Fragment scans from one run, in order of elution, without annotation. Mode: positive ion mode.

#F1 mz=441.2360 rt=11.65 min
strong [>50%]: 315.158
medium [10-50%]: 299.183 316.156 316.174 400.221 401.209
weak [<10%]: 142.133 163.163 231.096 350.177 359.160 360.269 362.187 400.194

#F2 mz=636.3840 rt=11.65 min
strong [>50%]: 81.034 211.103 236.809 310.936 477.323 618.460 619.371
medium [10-50%]: 149.099 276.212 401.175 546.360 595.289 597.284 628.853

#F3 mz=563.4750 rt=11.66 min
strong [>50%]: 210.151
medium [10-50%]: 128.070 210.163 211.156 228.173 255.227 263.031 309.306 441.801 546.831
weak [<10%]: 83.046 123.116 409.241 523.397

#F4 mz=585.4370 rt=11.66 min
strong [>50%]: 231.104 298.120 391.277 476.300
medium [10-50%]: 105.074 145.130 200.869 307.064 353.006 363.125 370.235 429.327 479.515 481.928

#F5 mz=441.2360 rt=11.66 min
strong [>50%]: 315.156
medium [10-50%]: 167.101 171.005 219.136 315.169 316.155 381.207 396.332 400.208 401.270
weak [<10%]: 317.164 338.317 366.289 401.216

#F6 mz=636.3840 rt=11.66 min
strong [>50%]: 133.087 207.113 440.493 443.953 527.181 531.885 549.435 573.301 596.242
medium [10-50%]: 177.031 313.167 421.462 451.064 532.030

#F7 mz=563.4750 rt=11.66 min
strong [>50%]: 210.146 563.479
medium [10-50%]: 95.086 109.111 129.053 211.151 221.015 234.236 239.237 252.121 309.108 354.333 441.800 546.459

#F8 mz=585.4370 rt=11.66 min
strong [>50%]: 585.445
medium [10-50%]: 107.970 108.090 117.090 137.073 139.148 260.890 357.148 459.321 493.808 504.182 504.212 544.288 568.430

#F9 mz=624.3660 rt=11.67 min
strong [>50%]: 302.092 351.301 365.331 427.317 435.254 468.309 471.401 476.848 492.337 516.297 557.145
medium [10-50%]: 189.059 205.035 585.281

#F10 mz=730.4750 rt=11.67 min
strong [>50%]: 589.523 730.478
medium [10-50%]: 173.150 590.531
weak [<10%]: 117.092 147.079 159.144 232.209 345.166 423.159 481.157 503.347 506.357 724.133

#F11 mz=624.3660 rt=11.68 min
strong [>50%]: 159.102 367.140
medium [10-50%]: 164.081 289.168 295.206 304.280 366.196 393.230 394.401 418.324 421.245 479.322 504.214 607.557

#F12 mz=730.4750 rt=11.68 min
strong [>50%]: 589.504 589.524 730.486
medium [10-50%]: 162.099 173.153 309.288 310.196 369.243 424.220 521.353 576.227 590.522 590.545 722.476

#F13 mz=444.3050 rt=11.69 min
strong [>50%]: 343.202 344.206 403.208 405.246 444.301
medium [10-50%]: 160.045 191.028 191.166 267.063 277.092 286.182 317.211 374.273 380.337

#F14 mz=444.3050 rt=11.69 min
strong [>50%]: 231.034 247.073 277.077 309.060 315.212 403.322 404.317 405.258 427.349 444.305
medium [10-50%]: 128.950 135.119 249.197 403.195

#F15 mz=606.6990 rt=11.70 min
strong [>50%]: 343.214 352.260 481.294 482.305 566.370
medium [10-50%]: 117.092 129.107 140.077 184.139 225.105 368.216 423.876 456.955 570.174

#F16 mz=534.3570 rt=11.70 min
strong [>50%]: 236.126
medium [10-50%]: 210.087 421.271 432.866 448.286 473.374
weak [<10%]: 95.090 212.178 216.143 338.250 386.188 388.162 467.184 478.242

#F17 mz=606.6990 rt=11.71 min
strong [>50%]: 606.695
medium [10-50%]: 131.074 133.085 145.122 328.167 376.376 381.249 427.356 438.235 494.298 525.795 526.202 533.343 566.330

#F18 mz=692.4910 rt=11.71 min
strong [>50%]: 551.507
medium [10-50%]: 427.744 551.535 552.509 552.526 600.193
weak [<10%]: 156.045 280.127 356.361 445.516 521.337 552.553 600.435 692.494

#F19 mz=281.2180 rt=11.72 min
strong [>50%]: 85.029
medium [10-50%]: 81.071 86.034 121.101 213.132
weak [<10%]: 69.074 85.100 95.087 97.110 109.103 171.104 200.217 252.180 281.222

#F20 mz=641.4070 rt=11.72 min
strong [>50%]: 229.141 471.318 476.274 537.362 551.929
medium [10-50%]: 142.085 207.072 208.107 224.171 225.175 286.246 327.143 403.137 625.466

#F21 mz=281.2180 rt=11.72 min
strong [>50%]: 85.029
medium [10-50%]: 81.072 267.128
weak [<10%]: 69.072 93.073 107.089 111.079 121.101 134.099 135.122 155.011 202.050 203.049 205.194

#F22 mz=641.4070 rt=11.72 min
strong [>50%]: 89.057 103.078 138.098 182.165 224.159 250.090 256.239 282.206 301.057 323.177 365.316 509.413 566.278 611.895

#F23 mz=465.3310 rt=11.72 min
strong [>50%]: 425.303
weak [<10%]: 89.070 95.094 142.104 142.127 149.136 182.117 190.111 192.181 213.132 367.225 420.297 420.417 424.249

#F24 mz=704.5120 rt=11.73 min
strong [>50%]: 563.503
medium [10-50%]: 563.529 564.505
weak [<10%]: 95.084 150.037 294.282 495.262 545.788 549.284

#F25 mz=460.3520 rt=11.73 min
strong [>50%]: 460.353
medium [10-50%]: 95.092 123.083 139.919 269.156 273.103 303.151 309.116 309.301 419.242 419.358 420.286 420.304 452.211

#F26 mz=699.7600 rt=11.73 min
strong [>50%]: 530.577 699.762
medium [10-50%]: 156.104 331.337 403.205 414.299 529.201 545.480 554.368 569.396 579.520 604.190 665.502 686.990

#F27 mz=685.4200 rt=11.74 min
strong [>50%]: 155.164 174.030 246.074 413.295 437.720 618.370 645.328
medium [10-50%]: 87.054 337.254 557.348 567.533 589.202 638.179 676.687

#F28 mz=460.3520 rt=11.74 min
strong [>50%]: 420.287
medium [10-50%]: 151.077 199.068 215.138 247.059 277.116 288.093 293.148 318.162 373.349 377.262 403.106 419.236 424.232

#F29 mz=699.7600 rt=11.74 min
strong [>50%]: 99.085 117.094 275.130 373.252 425.215 442.117 465.196 470.947 491.369 518.438 610.304 619.421
medium [10-50%]: 219.148 395.066

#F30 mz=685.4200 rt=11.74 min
strong [>50%]: 112.116 171.063 205.160 317.789 327.127 372.125 488.361 677.862
medium [10-50%]: 113.115 175.142 307.325 464.212 575.385 667.497

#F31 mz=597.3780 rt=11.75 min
strong [>50%]: 117.055 237.161 456.499 561.379
medium [10-50%]: 100.040 175.133 219.023 242.969 313.268 354.059 397.966 442.213 465.284 561.417

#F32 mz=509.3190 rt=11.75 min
strong [>50%]: 306.129 334.313 509.315
medium [10-50%]: 114.089 137.057 218.899 277.283 297.072 327.092 390.471 437.280 469.295 473.362 500.923

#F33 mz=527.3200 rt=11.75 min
strong [>50%]: 133.090 299.263 387.076
medium [10-50%]: 112.078 114.096 179.176 223.131 259.138 269.148 283.169 313.745 437.886 442.738 527.321

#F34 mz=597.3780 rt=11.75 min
strong [>50%]: 560.414
medium [10-50%]: 89.061 143.099 189.048 225.105 267.073 272.069 283.266 343.870 373.256 469.269 516.182 561.386 580.362

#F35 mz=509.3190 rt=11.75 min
strong [>50%]: 67.056 109.109 236.029 236.163 256.267 257.237 285.237 365.225 399.272 401.304 413.821 468.315 469.263 492.383

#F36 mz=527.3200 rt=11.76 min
strong [>50%]: 527.327
medium [10-50%]: 134.097 219.085 287.104 311.076 340.252 363.235 371.305 381.327 395.337 487.286 497.343 509.327 510.600

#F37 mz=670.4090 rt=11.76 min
strong [>50%]: 457.299
medium [10-50%]: 249.192 334.247 387.160 397.291 504.131 566.887 602.367 613.741 615.172 630.552 635.517 651.053 652.583

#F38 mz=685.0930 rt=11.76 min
strong [>50%]: 685.084
medium [10-50%]: 178.164 210.152 301.082 549.296 559.631 575.450 605.269 624.248 641.377 644.930 651.077 659.338 667.335

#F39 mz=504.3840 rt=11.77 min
strong [>50%]: 253.227 447.328
medium [10-50%]: 275.000 297.140 301.007 308.206 335.790 351.096 380.310 382.248 405.423 458.145 462.319 496.426

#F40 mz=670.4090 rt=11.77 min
strong [>50%]: 226.153 230.152 427.323 506.494 622.387 628.466 653.533
medium [10-50%]: 222.151 312.224 327.292 334.161 371.078 374.159 545.342

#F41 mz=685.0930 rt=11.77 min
strong [>50%]: 685.101
medium [10-50%]: 523.489 569.313
weak [<10%]: 106.977 128.953 164.007 255.170 260.121 453.121 573.771 604.409 610.319 612.288 643.435

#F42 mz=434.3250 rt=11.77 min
strong [>50%]: 204.115 206.134 322.229 380.256 393.196 393.229 393.294 395.233 434.327
medium [10-50%]: 149.133 175.004 322.186 370.091 394.243

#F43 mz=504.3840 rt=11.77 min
strong [>50%]: 145.129 198.980 199.096 206.144 258.810 348.792 379.147 441.374
medium [10-50%]: 137.023 187.073 205.123 224.096 378.251 446.150

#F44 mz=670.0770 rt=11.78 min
strong [>50%]: 670.086
weak [<10%]: 292.182 295.237 297.250 323.688 327.287 388.140 409.804 427.305 455.293 463.236 578.771 590.393 653.338

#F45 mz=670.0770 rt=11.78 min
strong [>50%]: 283.270 589.195
medium [10-50%]: 257.195 264.100 283.252 284.262 329.768 456.166 466.263 471.290 602.330 607.025 629.387 634.428

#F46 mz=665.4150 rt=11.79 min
strong [>50%]: 524.476
medium [10-50%]: 129.093 232.137 263.132 292.169 334.846 337.310 345.124 345.219 385.379 409.206 477.268 591.310 651.059

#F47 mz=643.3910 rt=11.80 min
strong [>50%]: 643.387
medium [10-50%]: 83.087 112.076 193.119 367.236 371.288 415.084 420.305 457.290 460.652 526.274 532.330 585.266 596.263

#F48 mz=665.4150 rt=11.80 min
strong [>50%]: 524.471 548.364 583.499 589.349 625.279
medium [10-50%]: 131.091 140.071 251.172 259.161 365.078 386.310 438.289 444.017 524.495

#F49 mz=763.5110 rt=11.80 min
strong [>50%]: 763.513
weak [<10%]: 227.185 343.233 357.231 480.264 612.374 615.231 633.461 649.241 668.769 696.062 737.517 746.474 748.557

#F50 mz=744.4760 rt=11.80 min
strong [>50%]: 603.537
medium [10-50%]: 95.090 175.145 604.552
weak [<10%]: 370.775 462.313 470.883 543.055 577.541 590.526 602.907 604.461 604.521 715.432

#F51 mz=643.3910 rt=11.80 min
strong [>50%]: 85.102 135.081 241.145 244.160 261.267 264.094 289.982 385.230 438.373 468.354 479.466 507.352 575.620 622.056

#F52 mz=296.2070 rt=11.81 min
strong [>50%]: 73.027 77.037 87.050 91.061 139.060 167.076 183.124 224.147 226.067 253.103 296.205
medium [10-50%]: 71.089 107.084 181.053

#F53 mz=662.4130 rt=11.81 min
strong [>50%]: 662.419
medium [10-50%]: 316.117 429.201 551.411 601.171 607.415 633.253 633.973
weak [<10%]: 89.060 198.097 292.002 545.207 617.604 634.328

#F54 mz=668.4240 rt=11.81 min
strong [>50%]: 148.108 192.097 207.103 230.980 238.183 283.273 287.842 372.731 416.251 605.713 615.023
medium [10-50%]: 438.260 522.402 649.914

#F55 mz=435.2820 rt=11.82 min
strong [>50%]: 395.221 395.239 435.286
medium [10-50%]: 139.015 149.031 173.023 177.114 188.164 213.047 253.259 269.162 333.086 349.218 352.143

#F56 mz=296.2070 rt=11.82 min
strong [>50%]: 79.055 91.057 95.088 103.059 114.097 144.083 171.141 213.949 236.150 252.175 253.190 256.265 281.122
medium [10-50%]: 98.096

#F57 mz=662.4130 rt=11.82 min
strong [>50%]: 662.421
medium [10-50%]: 307.186 308.259 504.316 514.257 521.479 534.953 644.437
weak [<10%]: 272.137 401.246 482.386 507.396 591.365 646.652

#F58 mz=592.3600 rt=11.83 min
strong [>50%]: 128.957 156.947 180.113 266.198 381.252 407.358 501.566 570.347 571.366
medium [10-50%]: 112.116 117.103 294.167 327.237 466.099

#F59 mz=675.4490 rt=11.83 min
strong [>50%]: 675.450
medium [10-50%]: 317.224 535.463 536.485 578.738 633.336
weak [<10%]: 150.055 208.119 277.993 530.404 629.159 652.718 660.753 673.566

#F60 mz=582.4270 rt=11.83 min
strong [>50%]: 283.264
medium [10-50%]: 567.373 582.419
weak [<10%]: 167.121 211.125 242.867 253.049 284.271 323.203 403.962 455.337 519.829 547.340 547.374

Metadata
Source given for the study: cover crops
Preparation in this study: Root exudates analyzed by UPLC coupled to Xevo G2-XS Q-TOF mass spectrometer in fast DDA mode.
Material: root exudate
Title: CoverCrop RootExudates LCMS/MS DDA
Tags: cover crops
MassIVE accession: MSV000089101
